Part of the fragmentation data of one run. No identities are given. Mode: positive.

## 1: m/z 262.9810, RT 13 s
82.9979 : 12; 98.9750 : 2; 101.0105 : 21; 104.9924 : 72; 105.0291 : 3; 119.0174 : 7; 128.9460 : 2; 132.0495 : 2; 132.1403 : 2; 142.9786 : 7; 143.0177 : 10; 143.0550 : 24; 160.9451 : 3; 161.0254 : 7; 161.0653 : 16; 180.9774 : 11; 181.0107 : 2; 203.0783 : 8; 203.1105 : 21; 220.9666 : 3; 244.9325 : 3; 262.9811 : 100

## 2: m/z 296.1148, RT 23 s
88.0750 : 2; 98.9165 : 6; 112.8957 : 16; 114.8925 : 100; 114.9229 : 1; 116.8907 : 72; 121.0307 : 2; 136.9385 : 5; 137.9398 : 2; 138.9391 : 16; 139.9412 : 2; 149.0218 : 24; 166.0078 : 3; 178.0222 : 1; 184.0211 : 6; 213.8665 : 2; 214.8387 : 2; 220.9408 : 1; 238.8815 : 2; 278.1787 : 2; 279.1635 : 2

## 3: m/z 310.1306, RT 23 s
96.9215 : 3; 112.8954 : 67; 114.8922 : 100; 116.8890 : 1; 136.9396 : 24; 137.9433 : 2; 138.9397 : 7; 170.8535 : 2; 194.9017 : 1; 210.8715 : 5; 211.8756 : 2; 212.8701 : 27; 228.8172 : 3; 234.9158 : 5; 236.8836 : 2; 236.9141 : 3; 249.9500 : 1; 252.8556 : 2

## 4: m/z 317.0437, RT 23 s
136.9395 : 100; 218.9423 : 36; 234.9161 : 18

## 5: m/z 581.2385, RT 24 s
136.9391 : 57; 138.9373 : 52; 218.9417 : 49; 220.9404 : 46; 234.9169 : 12; 236.9137 : 27; 295.1066 : 9; 300.9446 : 47; 302.9435 : 44; 316.9187 : 38; 318.9176 : 100; 382.9507 : 8; 384.9464 : 8; 398.9223 : 11; 400.9209 : 32; 416.8932 : 15; 480.9247 : 26; 482.9249 : 83; 483.9255 : 6; 498.8966 : 24; 537.2475 : 7; 581.2377 : 56

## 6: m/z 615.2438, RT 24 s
112.8951 : 22; 136.9388 : 54; 138.9372 : 32; 218.9424 : 26; 234.9149 : 20; 236.9153 : 34; 270.8270 : 16; 276.9013 : 17; 292.8749 : 56; 294.8723 : 27; 308.8466 : 23; 316.9184 : 23; 318.9183 : 38; 320.9191 : 20; 334.8889 : 31; 336.8898 : 21; 456.8831 : 18; 514.8759 : 20; 516.8690 : 38; 555.0626 : 20; 597.2346 : 32; 615.2413 : 100

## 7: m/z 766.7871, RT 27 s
112.8953 : 10; 136.9394 : 15; 210.8714 : 7; 218.9422 : 15; 234.9163 : 23; 292.8749 : 93; 300.9449 : 6; 308.8489 : 35; 316.9195 : 36; 332.8934 : 21; 390.8521 : 19; 414.8962 : 14; 472.8547 : 49; 488.8287 : 63; 496.8988 : 10; 512.8734 : 10; 570.8315 : 70; 586.8055 : 58; 594.8761 : 9; 668.8090 : 53; 669.0112 : 6; 766.7872 : 100

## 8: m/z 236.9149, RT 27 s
136.9394 : 48; 138.9371 : 100; 176.8755 : 3; 236.9148 : 12

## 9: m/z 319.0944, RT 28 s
94.9288 : 8; 122.9249 : 1; 136.9398 : 43; 138.9379 : 80; 160.8996 : 3; 176.8752 : 2; 176.9323 : 2; 178.8732 : 1; 218.9423 : 17; 220.9003 : 2; 220.9406 : 31; 234.9170 : 1; 236.9142 : 21; 274.9106 : 7; 279.0410 : 1; 301.1467 : 2; 319.0950 : 100

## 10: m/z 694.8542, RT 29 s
136.9372 : 14; 176.8750 : 63; 236.9108 : 15; 292.8759 : 26; 318.9050 : 69; 334.8938 : 53; 340.8846 : 32; 400.9070 : 30; 416.8644 : 51; 425.1340 : 85; 438.8643 : 27; 453.1650 : 58; 498.8098 : 29; 498.8901 : 67; 514.8696 : 19; 579.5333 : 23; 596.7921 : 21; 596.8652 : 39; 596.8983 : 26; 634.8281 : 27; 659.1661 : 100; 664.8981 : 17

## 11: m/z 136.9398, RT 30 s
53.0406 : 2; 65.0405 : 9; 65.0453 : 6; 82.0685 : 3; 83.0502 : 2; 92.0513 : 3; 95.0908 : 2; 122.0510 : 2; 136.9380 : 100

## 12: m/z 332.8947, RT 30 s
107.0821 : 1; 136.9388 : 100; 167.0262 : 1; 176.8751 : 6; 234.9151 : 79; 251.1022 : 3; 251.1236 : 3; 256.1577 : 2; 332.8928 : 18

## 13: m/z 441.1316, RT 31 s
59.0659 : 1; 96.9251 : 1; 112.8955 : 2; 112.9024 : 1; 119.0852 : 10; 176.8731 : 2; 249.0830 : 1; 260.9288 : 1; 261.0257 : 1; 276.8767 : 2; 276.9007 : 2; 277.0793 : 4; 283.0475 : 2; 311.1310 : 1; 359.0815 : 1; 367.0223 : 1; 381.0581 : 2; 381.3074 : 2; 423.2722 : 2; 423.3187 : 1; 429.2127 : 1; 441.1280 : 100

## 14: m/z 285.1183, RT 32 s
120.9668 : 5; 128.0653 : 3; 146.0597 : 3; 154.0417 : 4; 170.0975 : 8; 171.0912 : 4; 172.0994 : 5; 187.1223 : 9; 193.0875 : 7; 198.0912 : 24; 199.0872 : 14; 200.0926 : 8; 202.9676 : 7; 215.1168 : 18; 222.1137 : 4; 225.1039 : 3; 226.0850 : 13; 227.0823 : 8; 228.0888 : 35; 243.1116 : 100; 257.0836 : 3; 257.1308 : 6

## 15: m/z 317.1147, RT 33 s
85.0297 : 2; 136.9397 : 36; 159.0804 : 2; 160.9015 : 2; 176.8753 : 1; 196.9519 : 4; 214.9582 : 1; 218.9430 : 14; 225.0797 : 2; 234.9156 : 6; 235.0491 : 2; 241.0961 : 2; 242.1027 : 2; 255.1143 : 2; 256.9652 : 5; 267.0895 : 1; 271.1427 : 1; 274.9760 : 2; 283.1068 : 2; 284.1168 : 2; 299.1382 : 6; 317.1145 : 100

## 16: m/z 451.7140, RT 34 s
105.0686 : 6; 165.0301 : 23; 175.0207 : 16; 271.2078 : 30; 272.2110 : 16; 356.2785 : 45; 392.2089 : 24; 395.1141 : 12; 396.1036 : 99; 415.3267 : 49; 433.3344 : 79; 434.1640 : 12; 434.1876 : 12; 434.3170 : 100; 435.1701 : 63; 435.2999 : 38

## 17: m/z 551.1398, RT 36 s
137.0697 : 2; 393.1461 : 1; 415.2079 : 1; 453.1670 : 100; 469.1611 : 2; 491.1266 : 2; 551.1348 : 20

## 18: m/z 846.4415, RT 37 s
119.0852 : 14; 135.0799 : 4; 281.1378 : 7; 295.1172 : 2; 397.2004 : 2; 415.2113 : 100; 432.2380 : 50; 846.4432 : 22

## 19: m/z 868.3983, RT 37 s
453.1669 : 100; 454.1714 : 99

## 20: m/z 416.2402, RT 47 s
91.0547 : 2; 107.0855 : 1; 115.0539 : 1; 117.0695 : 2; 118.0728 : 1; 119.0855 : 100; 120.0887 : 66; 133.0642 : 3; 134.0675 : 2; 135.0798 : 6; 136.0832 : 4; 281.1375 : 1; 282.1413 : 2; 296.1204 : 1; 398.2038 : 1

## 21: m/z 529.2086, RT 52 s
409.1734 : 21; 473.1452 : 100; 529.2082 : 33

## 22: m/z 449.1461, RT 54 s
121.0987 : 2; 133.0631 : 4; 147.1162 : 4; 163.0132 : 4; 175.0134 : 3; 227.0442 : 3; 260.9928 : 8; 263.1989 : 2; 287.1989 : 4; 291.2204 : 2; 315.0969 : 3; 319.2631 : 3; 329.2548 : 3; 337.0234 : 46; 385.3451 : 3; 389.3399 : 19; 393.0861 : 100; 395.3281 : 3; 403.3561 : 15; 413.3403 : 26; 431.3521 : 45; 449.1470 : 79

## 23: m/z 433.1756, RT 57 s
69.0351 : 2; 91.0542 : 1; 107.0854 : 3; 117.0703 : 1; 119.0851 : 67; 120.0882 : 25; 129.0545 : 2; 133.0640 : 9; 134.0675 : 5; 135.0797 : 17; 136.0831 : 11; 147.0632 : 2; 281.1374 : 9; 282.1408 : 13; 296.1219 : 1; 351.1052 : 2; 392.1692 : 3; 398.2068 : 2; 415.2099 : 2; 415.3172 : 1; 416.2147 : 100; 433.1757 : 26

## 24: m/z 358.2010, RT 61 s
88.1115 : 4; 91.0542 : 15; 120.0633 : 9; 149.0233 : 29; 149.1363 : 4; 165.0652 : 4; 172.9445 : 8; 205.0854 : 22; 229.0436 : 5; 256.9637 : 64; 263.2353 : 11; 274.9756 : 17; 279.2024 : 5; 281.2474 : 13; 298.9534 : 10; 309.2110 : 4; 313.1454 : 54; 323.2533 : 5; 340.2771 : 6; 341.0918 : 100; 341.2706 : 19; 358.2052 : 90

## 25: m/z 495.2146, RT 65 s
104.1066 : 1; 124.9997 : 1; 184.0729 : 16; 185.0749 : 3; 291.2661 : 1; 319.2634 : 1; 371.3264 : 1; 379.2067 : 1; 389.3420 : 7; 399.3145 : 1; 415.2823 : 1; 417.3348 : 4; 435.1569 : 3; 435.1771 : 2; 435.3466 : 3; 437.1911 : 1; 441.3344 : 1; 459.3603 : 1; 477.3106 : 2; 477.3253 : 1; 477.3954 : 3; 495.2141 : 100

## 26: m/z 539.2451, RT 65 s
59.0595 : 1; 125.1086 : 3; 243.2179 : 1; 261.1075 : 2; 385.1080 : 1; 452.1640 : 1; 467.3821 : 2; 475.4210 : 1; 479.1931 : 2; 479.2413 : 2; 479.2692 : 1; 479.3047 : 8; 486.3612 : 1; 497.3109 : 2; 503.4042 : 5; 504.3781 : 1; 504.4097 : 1; 521.4291 : 2; 522.3870 : 1; 522.4144 : 1; 537.5104 : 2; 539.2385 : 100

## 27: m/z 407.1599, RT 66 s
187.1427 : 29; 195.1202 : 38; 251.1935 : 20; 291.2362 : 32; 324.9771 : 30; 326.1638 : 31; 347.1475 : 100; 347.2952 : 47; 351.0914 : 32; 361.3091 : 48; 389.3102 : 12; 389.3404 : 100

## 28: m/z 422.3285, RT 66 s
67.0564 : 2; 85.0299 : 3; 109.0982 : 2; 119.0889 : 1; 123.1152 : 1; 144.1014 : 1; 145.1018 : 1; 149.1339 : 1; 175.0165 : 2; 211.2057 : 1; 293.0284 : 4; 306.2499 : 1; 321.2252 : 2; 322.1432 : 1; 339.9746 : 2; 341.2964 : 2; 349.0945 : 10; 380.1577 : 1; 387.2869 : 2; 404.3554 : 1; 405.1567 : 16; 422.3259 : 100

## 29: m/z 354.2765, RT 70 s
59.0521 : 4; 74.0996 : 1; 88.0737 : 5; 88.1121 : 100; 133.0658 : 2; 133.0992 : 2; 154.0844 : 4; 194.1252 : 3; 232.9195 : 1; 234.9103 : 14; 247.0736 : 4; 267.1805 : 1; 271.9445 : 1; 294.9180 : 4; 301.1504 : 1; 319.2566 : 1; 319.3020 : 4; 322.2556 : 3; 337.2318 : 9; 337.2827 : 13; 354.2784 : 32

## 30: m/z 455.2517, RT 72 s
59.0630 : 100; 119.0854 : 32; 133.0618 : 14; 135.1168 : 4; 137.0951 : 6; 189.1598 : 6; 319.2648 : 6; 335.1587 : 9; 377.3454 : 16; 391.3564 : 22; 391.3735 : 4; 395.3515 : 25; 401.3399 : 16; 419.3507 : 44; 437.3435 : 9; 437.3657 : 13

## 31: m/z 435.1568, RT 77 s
107.0868 : 2; 119.0841 : 2; 135.0805 : 2; 189.1668 : 1; 193.0128 : 29; 211.0214 : 3; 216.9509 : 2; 256.9594 : 2; 305.1359 : 27; 319.2685 : 2; 323.1505 : 9; 333.2069 : 2; 371.3271 : 1; 374.9399 : 2; 375.2796 : 2; 375.3357 : 1; 389.3400 : 3; 392.9435 : 1; 417.3344 : 15; 417.3723 : 15; 418.2207 : 2; 435.1555 : 100

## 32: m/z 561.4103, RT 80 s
104.1071 : 2; 105.1105 : 1; 119.0273 : 1; 165.0290 : 3; 337.2354 : 1; 339.0401 : 1; 339.0537 : 1; 339.2486 : 1; 395.1027 : 6; 451.1629 : 19; 501.2258 : 1; 501.2779 : 1; 502.2245 : 11; 543.3977 : 1; 543.4163 : 1; 561.4113 : 100

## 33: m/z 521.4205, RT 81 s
86.0967 : 4; 104.1076 : 21; 105.1108 : 5; 124.9997 : 6; 166.0621 : 2; 184.0730 : 100; 185.0756 : 29; 258.1086 : 2; 338.2768 : 3; 444.2586 : 2; 503.3307 : 39; 519.6682 : 3

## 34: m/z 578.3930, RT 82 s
104.1073 : 5; 124.9998 : 1; 184.0721 : 20; 395.0948 : 2; 451.1623 : 7; 502.3259 : 8; 520.3375 : 100; 561.2755 : 5; 578.3889 : 20

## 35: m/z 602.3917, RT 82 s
104.1072 : 10; 184.0733 : 13; 213.1128 : 2; 266.0650 : 3; 303.2122 : 2; 359.2580 : 1; 439.3360 : 2; 457.2192 : 1; 481.1921 : 2; 483.2466 : 8; 486.2820 : 2; 502.3302 : 1; 525.8854 : 2; 526.3218 : 9; 542.3148 : 15; 544.3375 : 100; 550.3097 : 2; 602.3926 : 13

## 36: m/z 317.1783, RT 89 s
56.9645 : 1; 95.0853 : 1; 110.9741 : 2; 139.1135 : 2; 153.0194 : 1; 155.0837 : 1; 172.0455 : 1; 227.0934 : 1; 235.1270 : 3; 240.1055 : 1; 256.9645 : 10; 272.2668 : 2; 274.9709 : 3; 274.9832 : 1; 285.1801 : 1; 299.2576 : 2; 299.2698 : 2; 315.1706 : 3; 317.1790 : 100

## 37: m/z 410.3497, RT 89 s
57.0707 : 2; 89.0614 : 16; 124.1138 : 2; 132.1014 : 4; 133.0838 : 25; 149.0976 : 4; 177.1111 : 13; 221.0882 : 5; 221.1438 : 4; 239.1477 : 81; 267.1610 : 5; 309.1861 : 3; 309.2035 : 6; 329.2782 : 3; 349.1640 : 14; 350.1657 : 27; 357.2763 : 9; 368.1818 : 6; 375.2874 : 12; 393.2610 : 5; 393.3187 : 100; 410.3477 : 86

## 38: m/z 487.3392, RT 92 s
237.1471 : 3; 245.1489 : 11; 247.1696 : 4; 263.1598 : 8; 265.1750 : 5; 291.2276 : 3; 292.2322 : 5; 321.2400 : 5; 332.2609 : 2; 367.3565 : 2; 368.3576 : 3; 383.1433 : 2; 388.3716 : 3; 392.3678 : 6; 398.3498 : 4; 406.3756 : 4; 416.3603 : 25; 434.3701 : 25; 452.3823 : 2; 469.4009 : 2; 470.3927 : 33; 487.3401 : 100

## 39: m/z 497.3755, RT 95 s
60.0832 : 1; 86.0980 : 4; 87.1008 : 1; 104.1079 : 19; 105.1112 : 6; 124.9998 : 7; 166.0622 : 2; 184.0732 : 100; 185.0762 : 34; 258.1096 : 2; 259.1133 : 1; 313.2737 : 2; 314.2775 : 6; 420.2592 : 2; 479.3318 : 36; 495.7451 : 3

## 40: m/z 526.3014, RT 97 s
86.0979 : 3; 104.1067 : 25; 133.0847 : 5; 203.0093 : 12; 262.0837 : 9; 316.9439 : 3; 327.1979 : 10; 419.1932 : 5; 431.3526 : 4; 459.2423 : 11; 475.2135 : 3; 478.2503 : 2; 483.2447 : 6; 485.2852 : 8; 508.2780 : 2; 508.3799 : 4; 509.4046 : 11; 517.3652 : 18; 518.3229 : 16; 519.3210 : 5; 524.6218 : 4; 526.3008 : 100

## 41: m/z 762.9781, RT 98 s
104.1074 : 7; 184.0739 : 1; 198.0934 : 1; 313.2749 : 1; 419.2553 : 1; 475.2120 : 1; 478.2650 : 1; 478.3310 : 4; 479.3298 : 1; 485.7747 : 2; 496.3306 : 1; 510.3517 : 1; 515.3156 : 10; 515.8151 : 3; 534.2874 : 1; 555.1782 : 1; 745.4213 : 1; 761.0046 : 1; 762.9785 : 100

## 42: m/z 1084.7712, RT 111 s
104.1069 : 1; 485.2643 : 6; 518.3160 : 1; 544.3365 : 100; 545.3416 : 2; 560.3098 : 2; 561.3132 : 2; 562.3136 : 2; 563.3178 : 2; 1084.7776 : 50

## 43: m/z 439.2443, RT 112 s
119.0855 : 1; 133.0633 : 1; 135.0798 : 3; 159.1167 : 2; 161.1322 : 1; 207.1000 : 3; 263.1257 : 2; 319.1940 : 100; 336.1335 : 1; 337.2049 : 29; 379.1522 : 1; 379.2151 : 11; 379.2493 : 2; 422.3600 : 1; 439.2471 : 17

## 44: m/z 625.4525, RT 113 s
104.1069 : 16; 184.0734 : 2; 339.2523 : 2; 532.3440 : 1; 563.4213 : 1; 565.3835 : 3; 607.3730 : 2; 625.4555 : 100

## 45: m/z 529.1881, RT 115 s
104.1075 : 3; 105.1110 : 2; 134.0912 : 2; 319.1917 : 2; 328.2030 : 3; 328.2185 : 1; 329.2057 : 8; 330.2106 : 4; 337.2041 : 1; 339.2872 : 2; 354.1335 : 3; 409.1753 : 4; 426.2679 : 6; 469.2493 : 3; 469.2841 : 7; 470.2932 : 17; 473.1248 : 100; 487.2007 : 5; 488.2065 : 18; 493.3248 : 3; 511.4178 : 3; 529.1878 : 99

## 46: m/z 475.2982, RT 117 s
59.0671 : 6; 147.0233 : 3; 147.1131 : 4; 163.1135 : 5; 175.0156 : 5; 195.1564 : 17; 205.1732 : 11; 223.1856 : 4; 251.0486 : 31; 256.9695 : 4; 307.1105 : 69; 321.0306 : 11; 363.1724 : 100; 377.0927 : 37; 415.2608 : 5; 415.3557 : 10; 419.2353 : 56; 431.3069 : 3; 433.1475 : 17; 439.3575 : 15; 440.3665 : 15; 457.3646 : 24

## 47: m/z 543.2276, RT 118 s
280.9954 : 8; 325.2126 : 4; 401.1956 : 2; 483.2009 : 11; 483.2676 : 3; 484.2535 : 5; 487.1615 : 100; 525.3782 : 2; 525.4041 : 2; 525.4493 : 2; 525.8950 : 2; 531.3870 : 11; 541.6508 : 2; 541.6705 : 3; 543.2261 : 42

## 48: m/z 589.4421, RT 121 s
59.0625 : 32; 119.0852 : 1; 309.1996 : 3; 311.2517 : 1; 317.2102 : 2; 445.2623 : 1; 504.3376 : 3; 529.3207 : 2; 531.2722 : 3; 571.4321 : 2; 587.4433 : 3; 589.4421 : 100

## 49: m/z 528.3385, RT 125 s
89.0603 : 16; 90.0633 : 4; 104.1060 : 4; 133.0862 : 35; 134.0884 : 9; 135.0905 : 9; 177.1115 : 13; 178.1163 : 7; 179.1180 : 7; 285.1797 : 5; 327.2029 : 34; 328.2048 : 88; 329.2062 : 100; 443.3174 : 5; 455.1306 : 7; 458.1470 : 6; 469.2679 : 38; 487.3176 : 8; 511.1922 : 5; 511.4102 : 37; 526.7439 : 6; 528.3427 : 99

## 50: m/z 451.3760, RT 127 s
147.1163 : 2; 148.1181 : 2; 159.0797 : 3; 216.1467 : 2; 223.0570 : 3; 244.9940 : 3; 265.2521 : 2; 280.1171 : 3; 321.0299 : 4; 322.0357 : 4; 336.1803 : 2; 377.0908 : 2; 378.0937 : 10; 391.3526 : 3; 397.3429 : 3; 405.3697 : 5; 415.3595 : 11; 433.1547 : 4; 433.3391 : 2; 433.3672 : 11; 434.1574 : 100; 451.3768 : 14

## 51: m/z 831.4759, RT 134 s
553.2551 : 100; 711.3496 : 1; 713.3788 : 1; 771.4339 : 1; 771.5054 : 1; 831.4761 : 53

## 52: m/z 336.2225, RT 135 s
295.1944 : 100; 296.2007 : 5; 313.2053 : 37; 319.2929 : 3; 331.2127 : 4; 336.2244 : 3

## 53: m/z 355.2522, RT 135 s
245.2267 : 3; 263.2366 : 6; 295.1943 : 100; 313.2050 : 41; 331.2163 : 6; 337.2746 : 4

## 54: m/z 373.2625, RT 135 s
67.0533 : 5; 122.1013 : 9; 123.1169 : 5; 138.1356 : 5; 235.1454 : 5; 245.2373 : 7; 246.2286 : 19; 264.2383 : 28; 283.2619 : 29; 284.2656 : 100; 295.1937 : 31; 313.2072 : 16; 324.2577 : 5; 327.2226 : 5; 337.2873 : 4; 338.2741 : 18; 338.3086 : 4; 355.2158 : 5; 356.1026 : 16; 356.2814 : 13; 356.2928 : 14; 373.2592 : 48

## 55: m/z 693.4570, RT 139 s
335.1923 : 1; 377.1972 : 1; 573.2674 : 1; 573.4156 : 12; 591.4269 : 4; 631.4127 : 1; 633.3398 : 1; 633.3887 : 1; 633.4401 : 19; 649.3993 : 1; 649.4241 : 1; 651.4274 : 1; 651.4579 : 1; 675.4410 : 1; 691.2081 : 1; 691.2519 : 1; 693.4540 : 100

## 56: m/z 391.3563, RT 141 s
81.0715 : 3; 95.0874 : 3; 109.1024 : 2; 113.1340 : 4; 123.1174 : 4; 131.0855 : 3; 149.0226 : 78; 167.0338 : 10; 195.1196 : 2; 220.1182 : 5; 235.1507 : 5; 237.1635 : 3; 249.2568 : 3; 251.1991 : 2; 265.2154 : 3; 279.1571 : 3; 279.2315 : 3; 281.1064 : 2; 307.2624 : 3; 331.1459 : 11; 373.3486 : 2; 391.3567 : 100

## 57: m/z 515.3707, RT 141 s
59.0641 : 1; 237.0849 : 1; 243.1423 : 1; 247.1665 : 12; 265.1766 : 20; 273.1813 : 10; 273.2042 : 1; 291.1942 : 9; 416.2052 : 1; 444.3875 : 2; 455.1329 : 1; 455.1600 : 4; 455.3617 : 2; 473.1974 : 2; 497.4384 : 4; 513.6962 : 2; 515.3712 : 100

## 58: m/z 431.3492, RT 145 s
55.0580 : 1; 121.0632 : 3; 133.0638 : 2; 135.0811 : 1; 159.1191 : 3; 178.1418 : 2; 231.1364 : 2; 255.2109 : 4; 261.2187 : 3; 269.2296 : 2; 311.2534 : 3; 312.2944 : 5; 315.2236 : 4; 315.2713 : 5; 317.2515 : 2; 347.2956 : 3; 371.2278 : 33; 371.2556 : 4; 385.3450 : 1; 395.3410 : 4; 413.3405 : 41; 431.3505 : 100

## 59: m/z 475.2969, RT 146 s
163.1450 : 3; 171.1195 : 7; 251.0450 : 35; 295.1965 : 22; 307.1079 : 49; 313.2065 : 7; 345.2681 : 2; 355.2099 : 22; 355.2386 : 7; 363.1715 : 100; 415.1604 : 11; 415.3171 : 3; 415.3617 : 5; 419.2365 : 67; 429.3745 : 11; 439.3559 : 7; 439.3695 : 8; 440.3567 : 25; 457.3256 : 3; 457.3707 : 35; 457.3935 : 6; 475.2940 : 87

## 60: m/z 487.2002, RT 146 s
146.9814 : 2; 151.0505 : 1; 219.0537 : 8; 302.1470 : 1; 307.2320 : 4; 325.2412 : 3; 341.3060 : 5; 353.1269 : 4; 367.2405 : 2; 424.3857 : 1; 443.2446 : 1; 443.3120 : 1; 469.3104 : 1; 469.3881 : 4; 487.2001 : 100

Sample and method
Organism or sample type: Homo sapiens
Preparation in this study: Serum lipid extraction.
Clinical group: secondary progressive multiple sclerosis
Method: LC-QTOF positive mode
Material: serum
Project: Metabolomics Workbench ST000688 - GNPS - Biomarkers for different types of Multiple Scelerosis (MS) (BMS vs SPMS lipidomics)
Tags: Metabolomics Workbench, ST000688, MS analysis
